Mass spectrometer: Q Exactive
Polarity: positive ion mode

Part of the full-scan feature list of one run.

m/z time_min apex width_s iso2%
371.315 5.66 5.8e4 7 -
394.170 5.68 2.4e5 22 -
740.321 5.68 2.3e5 46 -
370.233 5.68 1.4e5 58 -
503.200 5.68 1.4e5 46 -
359.108 5.68 9.8e4 43 -
139.125 5.68 9.8e4 18 -
338.155 5.68 8.3e4 10 -
140.125 5.68 6.1e4 16 -
264.107 5.71 4.0e5 39 -
427.166 5.71 1.4e5 42 -
562.224 5.71 8.8e4 43 -
116.143 5.71 8.8e4 72 -
346.159 5.71 7.1e4 13 -
139.162 5.71 6.2e4 16 -
231.097 5.73 5.7e5 49 -
261.155 5.73 2.3e5 40 -
163.079 5.73 2.1e5 37 -
174.053 5.73 8.2e4 30 -
87.093 5.73 7.0e4 12 -
604.189 5.76 6.8e4 27 -
259.092 5.78 1.5e5 34 -
339.139 5.78 1.2e5 27 -
141.123 5.78 9.9e4 27 -
190.050 5.78 7.5e4 15 -
468.134 5.78 7.0e4 12 -
130.050 5.81 4.3e5 45 -
132.097 5.81 2.5e5 22 -
352.134 5.81 1.6e5 25 -
348.161 5.81 1.6e5 36 -
264.079 5.81 1.2e5 40 -
735.282 5.81 1.1e5 21 -
132.062 5.81 1.1e5 31 -
401.187 5.81 9.2e4 16 -
324.092 5.81 9.1e4 57 -
217.118 5.81 9.0e4 91 -
446.095 5.81 8.8e4 36 -
173.048 5.81 8.1e4 7 -
473.264 5.81 7.6e4 36 -
193.143 5.81 6.9e4 34 -
216.086 5.83 2.3e5 28 -
721.267 5.83 1.4e5 19 -
338.134 5.83 1.2e5 36 -
482.167 5.83 9.1e4 37 -
675.260 5.83 8.5e4 10 -
240.071 5.83 7.8e4 12 -
350.088 5.83 7.6e4 21 -
99.055 5.83 7.3e4 39 -
248.076 5.83 6.3e4 57 -
273.071 5.83 6.2e4 12 -
378.114 5.85 2.0e5 33 -
354.066 5.85 1.1e5 40 -
278.087 5.85 1.1e5 98 -
310.163 5.85 1.1e5 31 -
237.911 5.85 8.9e4 86 -
580.174 5.85 6.9e4 12 -
128.101 5.85 5.4e4 12 -
127.039 5.88 4.0e5 58 -
544.168 5.88 3.9e5 25 -
377.130 5.88 2.6e5 33 -
236.064 5.88 1.6e5 30 -
218.113 5.88 1.2e5 22 -
114.091 5.88 1.1e5 82 -
396.124 5.88 1.1e5 37 -
153.066 5.88 1.1e5 52 -
180.095 5.88 8.2e4 33 -
158.045 5.88 8.0e4 76 -
392.118 5.90 5.9e5 79 -
512.141 5.90 5.6e5 43 -
199.180 5.90 4.3e5 27 -
320.108 5.90 1.9e5 33 -
280.102 5.90 9.2e4 54 -
120.069 5.90 8.5e4 43 -
200.103 5.90 7.1e4 15 -
217.107 5.90 6.2e4 22 -
192.050 5.93 5.8e5 25 -
303.129 5.93 4.8e5 30 -
185.165 5.93 3.8e5 24 -
90.055 5.93 3.3e5 39 -
368.099 5.93 2.0e5 21 -
262.092 5.93 1.8e5 49 -
146.060 5.93 1.6e5 24 -
211.012 5.93 1.4e5 33 -
210.061 5.93 1.2e5 31 -
388.181 5.93 9.6e4 15 -
85.028 5.93 8.4e4 37 -
101.060 5.93 7.5e4 155 -
305.134 5.93 7.3e4 31 -
320.078 5.93 7.2e4 39 -
105.954 5.93 7.1e4 19 -
309.226 5.93 6.8e4 24 -
185.130 5.93 6.8e4 24 -
602.155 5.93 6.7e4 19 -
371.315 5.93 6.6e4 143 -
331.113 5.93 6.1e4 19 -
232.154 5.95 4.0e5 49 -
219.097 5.95 3.1e5 57 -
274.103 5.95 3.1e5 27 -
276.119 5.95 2.7e5 34 -
310.124 5.95 2.2e5 22 -
175.107 5.95 2.2e5 28 -
511.144 5.95 1.5e5 28 -
298.113 5.95 1.4e5 27 -
156.079 5.95 1.4e5 21 -
154.098 5.95 1.3e5 51 -
545.172 5.95 1.1e5 27 -
237.196 5.95 9.8e4 37 -
176.092 5.95 8.8e4 70 -
344.117 5.95 8.7e4 30 -
311.073 5.95 8.7e4 52 -
207.124 5.95 7.4e4 43 -
164.092 5.95 6.5e4 16 -
294.081 5.98 1.6e5 25 -
513.145 5.98 1.2e5 43 -
144.081 5.98 1.1e5 19 -
557.148 5.98 1.0e5 39 -
235.100 5.98 8.7e4 39 -
543.171 5.98 7.2e4 19 -
574.161 5.98 7.0e4 10 -
203.092 6.00 1.2e5 9 -
152.071 6.00 9.3e4 58 -
608.169 6.00 7.1e4 15 -
476.089 6.00 6.1e4 12 -
206.100 6.03 5.8e5 24 -
189.074 6.03 5.8e5 22 -
275.087 6.03 3.9e5 99 -
382.133 6.03 1.9e5 37 -
205.106 6.03 1.7e5 21 -
157.072 6.03 1.5e5 27 -
159.092 6.03 1.3e5 22 -
626.174 6.03 1.1e5 31 -
151.057 6.03 1.0e5 15 -
566.158 6.03 8.7e4 22 -
132.081 6.03 8.6e4 19 -
215.131 6.03 7.6e4 18 -
675.203 6.03 7.3e4 16 -
361.124 6.03 7.1e4 22 -
252.939 6.03 5.8e4 12 -
181.084 6.03 5.5e4 15 -
152.054 6.05 5.7e5 27 -
184.108 6.05 2.9e5 54 -
137.045 6.05 2.4e5 28 -
140.044 6.05 2.3e5 22 -
135.028 6.05 1.8e5 25 -
74.060 6.05 1.8e5 46 -
249.119 6.05 1.6e5 45 -
529.154 6.05 1.4e5 37 -
120.061 6.05 1.3e5 24 -
182.190 6.05 1.3e5 30 -
531.155 6.05 1.1e5 39 -
213.087 6.05 1.1e5 63 -
358.197 6.05 9.0e4 49 -
248.169 6.05 8.8e4 176 -
511.160 6.05 8.4e4 15 -
158.076 6.05 8.4e4 24 -
290.123 6.05 8.1e4 100 -
312.092 6.05 8.1e4 21 -
121.063 6.05 7.5e4 28 -
657.194 6.05 7.4e4 12 -
137.035 6.05 7.4e4 28 -
287.087 6.05 7.2e4 25 -
126.055 6.05 6.5e4 10 -
198.104 6.05 5.9e4 12 -
572.162 6.08 5.2e5 43 -
72.044 6.08 3.5e5 45 -
218.102 6.08 2.0e5 27 -
204.100 6.08 1.9e5 21 -
102.051 6.08 1.2e5 24 -
589.175 6.08 1.2e5 42 -
118.065 6.08 1.0e5 25 -
221.092 6.08 9.3e4 45 -
180.078 6.08 9.3e4 45 -
150.052 6.08 6.8e4 16 -
548.148 6.08 6.0e4 13 -
462.074 6.08 4.8e4 18 -
138.055 6.10 5.3e5 21 -
540.137 6.10 2.5e5 33 -
134.035 6.10 2.3e5 27 -
155.075 6.10 1.4e5 22 -
576.157 6.10 1.1e5 18 -
218.085 6.10 9.4e4 37 -
107.065 6.10 8.6e4 18 -
456.098 6.10 8.5e4 36 -
620.165 6.10 8.2e4 12 -
216.098 6.10 7.9e4 46 -
271.074 6.10 7.9e4 21 -
132.085 6.10 7.8e4 48 -
615.183 6.10 7.3e4 21 -
230.113 6.10 6.8e4 27 -
114.055 6.10 6.7e4 43 -
99.055 6.10 6.6e4 138 -
590.173 6.13 5.2e5 37 -
558.146 6.13 4.6e5 39 18
334.124 6.13 2.4e5 48 -
571.165 6.13 1.3e5 36 -
494.100 6.13 9.9e4 106 -
102.028 6.13 8.5e4 21 -
151.058 6.13 7.0e4 12 -
723.246 6.13 6.7e4 18 -
509.071 6.13 6.5e4 31 -
156.021 6.13 5.9e4 16 -
157.170 6.13 5.5e4 15 -
84.044 6.15 5.1e5 45 -
612.154 6.15 2.1e5 43 -
708.234 6.15 9.8e4 25 -
193.143 6.15 9.1e4 36 -
260.135 6.15 9.0e4 22 -
460.073 6.15 7.8e4 40 -
745.237 6.15 7.6e4 18 -
276.071 6.15 7.0e4 37 -
229.099 6.15 7.0e4 12 -
127.050 6.15 6.7e4 25 -
205.118 6.15 6.5e4 28 -
539.140 6.15 6.0e4 16 -
709.230 6.18 4.1e5 31 -
321.140 6.18 3.4e5 16 -
484.146 6.18 2.9e5 39 -
515.079 6.18 1.6e5 55 -
306.099 6.18 9.8e4 48 -
444.119 6.18 7.5e4 19 -
126.074 6.18 7.1e4 36 -
147.077 6.18 5.6e4 36 -
174.998 6.18 5.4e4 24 -
93.021 6.18 5.2e4 62 -
310.113 6.18 4.8e4 34 -
142.098 6.20 3.2e5 24 -
483.149 6.20 8.5e4 42 -
649.209 6.20 7.7e4 28 -
273.071 6.20 6.6e4 18 -
120.100 6.20 6.2e4 30 -
243.097 6.20 5.0e4 19 -
204.087 6.23 3.0e5 91 -
428.084 6.23 1.1e5 15 -
410.073 6.23 9.2e4 18 -
148.097 6.23 6.6e4 28 -
112.051 6.23 6.0e4 16 -
147.055 6.23 6.0e4 73 -
367.134 6.23 5.8e4 9 -
275.074 6.23 4.4e4 42 -
120.061 6.25 1.1e5 15 -
252.107 6.28 2.1e5 82 -
327.103 6.28 1.5e5 64 -
103.052 6.28 7.3e4 39 -
342.104 6.28 6.7e4 30 -
75.055 6.28 5.7e4 53 -
412.108 6.30 2.2e5 58 -
531.167 6.30 1.3e5 22 -
102.058 6.30 1.2e5 22 -
244.092 6.30 1.1e5 25 -
438.123 6.30 9.7e4 42 -
341.155 6.30 8.9e4 18 -
249.071 6.30 7.2e4 42 -
228.123 6.30 6.8e4 52 -
394.145 6.32 6.5e4 34 -
311.108 6.35 1.2e5 42 -
497.128 6.35 6.0e4 48 -
237.196 6.35 5.9e4 53 -
128.071 6.35 5.8e4 24 -
423.141 6.35 5.2e4 31 -
343.063 6.35 4.6e4 35 -
490.146 6.35 4.4e4 13 -
286.103 6.37 8.8e4 18 -
336.109 6.37 7.0e4 31 -
588.224 6.37 6.0e4 22 -
498.126 6.40 2.8e5 60 -
305.134 6.40 6.0e4 50 -
126.055 6.40 5.2e4 42 -
531.053 6.40 4.7e4 27 -
408.113 6.42 4.9e5 57 -
434.091 6.42 9.1e4 43 -
304.113 6.42 8.9e4 33 -
481.194 6.42 7.9e4 32 -
586.224 6.42 6.1e4 33 -
118.123 6.42 5.7e4 17 -
160.097 6.42 4.6e4 45 -
587.221 6.45 2.3e5 36 -
165.087 6.45 1.0e5 17 -
410.073 6.45 9.1e4 11 -
115.123 6.45 8.5e4 72 -
569.210 6.45 7.9e4 31 -
350.088 6.45 6.1e4 39 -
497.143 6.45 5.9e4 26 -
270.108 6.45 5.5e4 17 -
177.087 6.45 4.7e4 9 -
331.153 6.47 1.5e5 37 -
161.092 6.47 1.2e5 85 -
428.083 6.47 1.1e5 9 -
383.118 6.47 6.7e4 39 -
319.065 6.47 5.9e4 39 -
326.107 6.47 5.5e4 28 -
203.066 6.47 5.4e4 30 -
245.095 6.50 8.9e4 42 -
198.160 6.52 5.1e4 11 -
203.175 6.52 5.1e4 47 -
134.081 6.55 9.5e4 26 -
113.107 6.55 8.1e4 29 -
180.050 6.55 7.3e4 18 -
146.045 6.58 3.0e5 18 -
221.121 6.58 7.6e4 36 -
102.058 6.58 7.1e4 11 -
201.051 6.58 5.1e4 30 -
245.026 6.60 1.8e5 39 -
240.071 6.60 7.3e4 35 -
128.101 6.60 7.2e4 41 -
542.188 6.60 6.9e4 30 -
229.154 6.60 6.2e4 44 -
242.099 6.60 5.6e4 23 -
232.042 6.63 1.9e5 42 -
230.027 6.63 1.8e5 45 -
128.034 6.63 6.8e4 20 -
202.082 6.65 3.1e5 18 -
191.066 6.65 2.1e5 73 -
175.110 6.65 1.8e5 33 -
420.149 6.65 6.5e4 33 -
173.165 6.65 6.4e4 15 -
202.108 6.65 5.2e4 20 -
209.077 6.68 1.4e5 47 -
214.032 6.68 1.1e5 36 -
396.124 6.68 4.8e4 6 -
172.108 6.70 8.9e4 36 -
158.154 6.73 5.7e5 24 -
304.150 6.73 5.1e5 18 -
190.082 6.73 4.3e5 18 -
276.118 6.73 1.8e5 20 -
367.084 6.73 1.8e5 12 -
311.167 6.73 1.6e5 17 -
348.161 6.73 1.4e5 15 -
291.129 6.73 1.4e5 26 -
150.076 6.73 1.3e5 23 -
338.134 6.73 1.1e5 17 -
311.037 6.73 7.5e4 30 -
157.170 6.73 7.0e4 24 -
246.108 6.73 6.8e4 41 -
320.108 6.73 6.2e4 12 -
377.129 6.73 6.0e4 23 -
198.124 6.73 6.0e4 17 -
283.053 6.73 4.7e4 38 -
398.098 6.73 4.4e4 24 -
125.035 6.75 3.3e5 15 -
236.064 6.75 2.1e5 17 -
211.011 6.75 1.8e5 20 -
400.053 6.75 1.1e5 54 -
159.151 6.75 9.2e4 17 -
218.113 6.75 6.7e4 24 -
166.061 6.75 6.6e4 12 -
378.113 6.75 6.2e4 32 -
261.000 6.75 5.3e4 35 -
163.133 6.75 5.3e4 47 -
302.134 6.75 5.1e4 15 -
297.069 6.75 4.5e4 26 -
401.049 6.80 4.4e5 57 -
163.071 6.80 1.5e5 18 -
162.998 6.80 9.1e4 59 -
172.072 6.80 5.7e4 23 -
208.045 6.80 5.4e4 44 -
290.134 6.83 3.4e5 12 -
296.148 6.83 3.2e5 14 -
176.139 6.83 1.8e5 56 -
347.108 6.83 1.8e5 42 -
287.126 6.83 8.6e4 21 -
281.097 6.83 7.2e4 29 -
329.095 6.83 6.5e4 32 -
417.023 6.83 6.5e4 41 -
428.138 6.83 5.9e4 9 -
208.064 6.83 4.8e4 32 -
320.078 6.83 4.5e4 18 -
267.008 6.85 3.3e5 42 -
466.118 6.85 3.0e5 39 -
349.104 6.85 1.2e5 21 -
464.139 6.85 5.3e4 8 -
511.028 6.88 7.3e4 27 -
470.152 6.88 6.1e4 11 -
325.123 6.88 5.9e4 53 -
852.177 6.88 5.7e4 15 -
271.127 6.88 4.7e4 12 -
293.097 6.90 3.5e5 17 -
194.118 6.90 1.9e5 59 -
235.100 6.90 1.8e5 15 -
449.049 6.90 1.2e5 30 -
339.150 6.90 1.2e5 27 -
244.079 6.90 9.0e4 21 -
332.133 6.90 6.9e4 17 -
127.050 6.90 6.6e4 29 -
471.031 6.90 6.3e4 32 -
526.203 6.90 6.2e4 26 -
496.146 6.90 5.4e4 18 -
138.091 6.90 4.8e4 29 -
478.097 6.90 4.5e4 18 -
72.081 6.93 4.8e5 18 -
103.039 6.93 1.6e5 18 -
123.097 6.93 1.5e5 18 -
367.094 6.93 1.3e5 29 -
116.066 6.93 1.3e5 6 -
120.062 6.93 8.2e4 11 -
528.173 6.93 5.8e4 14 -
467.122 6.93 5.5e4 29 -
534.187 6.93 5.4e4 12 -
291.118 6.93 4.6e4 9 -
297.132 6.93 4.5e4 12 -
116.066 6.95 1.6e5 6 -
